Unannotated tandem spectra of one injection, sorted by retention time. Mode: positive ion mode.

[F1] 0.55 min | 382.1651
low, up to 5%: 301.1068 | mid, 5 to 25%: 283.0962	203.0421	185.0300	174.0441	156.0330	138.0217	84.9593 | high, 25 to 60%: 220.0488 | top, over 60%: 202.0384	184.0275

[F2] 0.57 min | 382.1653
mid, 5 to 25%: 301.1062	283.0959	203.0394	185.0317	174.0454	156.0328	138.0229	84.9594 | high, 25 to 60%: 220.0482 | top, over 60%: 202.0381	184.0280

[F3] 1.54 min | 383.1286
low, up to 5%: 222.0142	130.0621 | mid, 5 to 25%: 243.0392	241.0341	239.0256	224.0301	159.0909 | high, 25 to 60%: 225.0275	221.0132 | top, over 60%: 223.0292

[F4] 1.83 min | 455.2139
mid, 5 to 25%: 323.1413	322.1383	302.9436	232.1434	225.0768	224.0724	196.0813	167.0813	116.0695	70.0660 | top, over 60%: 223.0713	195.0754

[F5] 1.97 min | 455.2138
low, up to 5%: 295.1483	161.0711 | mid, 5 to 25%: 322.1383	294.1446	224.0755	196.0788	116.0698 | top, over 60%: 223.0713	195.0764

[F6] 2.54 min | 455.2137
low, up to 5%: 173.0920 | mid, 5 to 25%: 322.1413	294.1449	224.0752	196.0803	116.0699 | top, over 60%: 223.0706	195.0743

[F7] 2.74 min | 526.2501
low, up to 5%: 277.0929	155.1167	149.0683	120.0439	70.0663 | mid, 5 to 25%: 393.1736	366.1868	295.1111	276.1017	267.1169	248.1384	238.1174	237.0889	187.1069	136.0766	116.0696 | high, 25 to 60%: 365.1814 | top, over 60%: 294.1081	266.1123

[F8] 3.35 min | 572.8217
mid, 5 to 25%: 539.2792	502.2947	471.2110	440.2924	410.2036	327.1678	270.1815	264.1441	256.1232	238.1150	230.0785	228.1318	199.1803	183.1129	173.0901	171.1117	157.1281	129.1018	86.0949	70.0658 | high, 25 to 60%: 186.1239 | top, over 60%: 263.1382

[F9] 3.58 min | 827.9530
mid, 5 to 25%: 827.9537	559.2351	529.2609	440.2843	431.2291	342.2137	324.1860	315.1672	299.0992	230.1189	229.1369	213.1598	212.1064	211.1059	155.0832	129.1000	117.1008	72.0812 | high, 25 to 60%: 558.3267	430.2281	341.2162 | top, over 60%: 228.1340

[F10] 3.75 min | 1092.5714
mid, 5 to 25%: 1074.5693	929.4977	928.4932	927.4962	910.4915	909.4930	891.4725	828.4220	811.4188	810.4154	653.3440	652.3417	643.3442	642.3546	593.3224	557.2653	556.3056	539.2619	400.2534	173.0883 | high, 25 to 60%: 670.3524 | top, over 60%: 1092.5653

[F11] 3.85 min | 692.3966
low, up to 5%: 358.1569	245.0772	157.1326	46.9921 | mid, 5 to 25%: 328.2267	296.1954	245.1318	227.1043	211.1546	197.1283	147.0758	129.1031 | top, over 60%: 244.1292

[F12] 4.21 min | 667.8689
low, up to 5%: 666.3148	468.1383	371.1162	259.1105	211.1048	172.0717 | mid, 5 to 25%: 425.2782	407.2657	370.1357	308.1942	230.1599	217.0816	211.1432	197.1249	189.0883	183.1487	169.1332	70.0673 | top, over 60%: 229.1542

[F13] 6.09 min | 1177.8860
low, up to 5%: 786.5960	376.2924 | mid, 5 to 25%: 785.5918	375.2894	339.2684 | high, 25 to 60%: 358.2822 | top, over 60%: 357.2789

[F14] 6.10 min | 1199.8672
low, up to 5%: 417.2883 | mid, 5 to 25%: 808.5776	807.5740	433.2927	414.2694 | high, 25 to 60%: 416.2855 | top, over 60%: 415.2818	413.2659

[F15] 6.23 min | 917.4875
low, up to 5%: 917.3802 | top, over 60%: 917.4885

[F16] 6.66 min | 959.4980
low, up to 5%: 169.0489 | top, over 60%: 959.4983

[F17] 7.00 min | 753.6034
low, up to 5%: 277.2159	231.2132	151.1494 | mid, 5 to 25%: 360.2968	341.2866	323.2722	263.2013	249.1861	209.1543	203.1775	195.1385	177.1638	163.1475	149.1324	135.1161 | top, over 60%: 359.2954

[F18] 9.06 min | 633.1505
low, up to 5%: 356.0750	355.0680	299.0622	286.0067	263.1602	225.0573	224.0645	223.0648	184.8853	181.0807 | mid, 5 to 25%: 357.0680 | top, over 60%: 633.1508

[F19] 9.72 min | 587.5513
low, up to 5%: 226.9529 | mid, 5 to 25%: 585.4385	558.0146	321.1353	242.8447	137.0572	80.9470 | top, over 60%: 587.5519

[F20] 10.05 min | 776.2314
mid, 5 to 25%: 361.0245	360.0397	357.0682	341.0165	297.0795	286.0087	266.9972	235.1279	225.0452	224.0670	137.0570	123.0412 | high, 25 to 60%: 429.0872	371.1052	359.0249	356.0686	300.0604	299.0639	285.0100	223.0635 | top, over 60%: 355.0685	281.0481

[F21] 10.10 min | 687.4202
low, up to 5%: 685.3357	309.1369	239.0804	175.0350 | mid, 5 to 25%: 267.1242	237.1106	209.0788	137.0573 | high, 25 to 60%: 685.4399 | top, over 60%: 687.4158

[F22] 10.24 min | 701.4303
low, up to 5%: 699.5516	699.4871	699.3734	698.9987	698.4261	411.2388	383.1359	279.1539	197.0820	147.0148	137.0551	80.9494 | mid, 5 to 25%: 698.4756	123.0418 | top, over 60%: 701.4309

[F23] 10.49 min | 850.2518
mid, 5 to 25%: 445.1180	431.0853	430.0929	429.0906	373.0957	372.1013	361.0222	360.0233	359.0311	357.0683	342.0211	341.0168	299.0640	297.0838	285.0107	281.0485	239.0925	225.0432	223.0643 | high, 25 to 60%: 371.1015	356.0699 | top, over 60%: 355.0702

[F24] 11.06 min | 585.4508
low, up to 5%: 583.3695	583.3369	582.9091	530.3905	529.3862	519.2612	395.2169	357.1479	323.1467	311.1126	303.1477	295.1486	271.1160	237.1091	211.0937	209.0790	195.0987	158.9648 | mid, 5 to 25%: 583.2783	582.3730 | top, over 60%: 585.4478

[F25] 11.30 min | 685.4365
low, up to 5%: 158.9630 | top, over 60%: 685.4358

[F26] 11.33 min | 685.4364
low, up to 5%: 685.2750 | top, over 60%: 685.4359

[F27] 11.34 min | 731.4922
mid, 5 to 25%: 688.4448 | high, 25 to 60%: 686.4410 | top, over 60%: 687.4428

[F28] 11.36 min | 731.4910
low, up to 5%: 158.9634 | mid, 5 to 25%: 689.4470	688.4442	226.9539 | high, 25 to 60%: 686.4393 | top, over 60%: 687.4441

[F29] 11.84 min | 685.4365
low, up to 5%: 683.4302	682.6282	306.9282	267.1186	253.1035	251.0874	239.1262	237.1129	233.0441	216.9220	195.0985	193.0800	175.0333	165.0542	158.9602	123.0405	90.9768 | mid, 5 to 25%: 226.9521 | top, over 60%: 685.4360

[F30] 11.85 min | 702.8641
low, up to 5%: 377.1649	297.1301	137.0578 | mid, 5 to 25%: 701.3519	671.3759	298.9717	294.9387	253.1034	216.9224	209.0752	197.0761	162.9961	123.0397	90.9762 | high, 25 to 60%: 158.9638 | top, over 60%: 226.9513

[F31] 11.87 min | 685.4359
low, up to 5%: 683.6303	683.4506	683.3381	550.2787	517.2184	345.2429	343.2224	303.1523	295.1543	265.1099	255.0632	253.1513	253.1048	193.0851	137.0567	123.0404	90.9790 | mid, 5 to 25%: 226.9511	216.9224	158.9637 | top, over 60%: 685.4367

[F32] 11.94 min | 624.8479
low, up to 5%: 558.0146	237.1105	218.9176	209.0776	147.0039	90.9758 | mid, 5 to 25%: 623.0323	540.0051	226.9529	216.9223	158.9644 | top, over 60%: 622.0289

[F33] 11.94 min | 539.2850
mid, 5 to 25%: 539.2797	537.2596	536.6117	479.2707	449.2261	295.1599	282.2798	251.1240	237.1104	233.0309	223.0874	200.9526	197.0781	189.0470	179.0670	158.9609	137.0562	135.0029	132.9868	123.0392	90.9782 | top, over 60%: 537.3401

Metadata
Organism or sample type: Acinonyx jubatus
Mass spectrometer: maXis
Material: feces
Method: C18 positive ESI maXis
Time: DAY 17
Treatment: diet change to new meat diet
Health: healthy
Study: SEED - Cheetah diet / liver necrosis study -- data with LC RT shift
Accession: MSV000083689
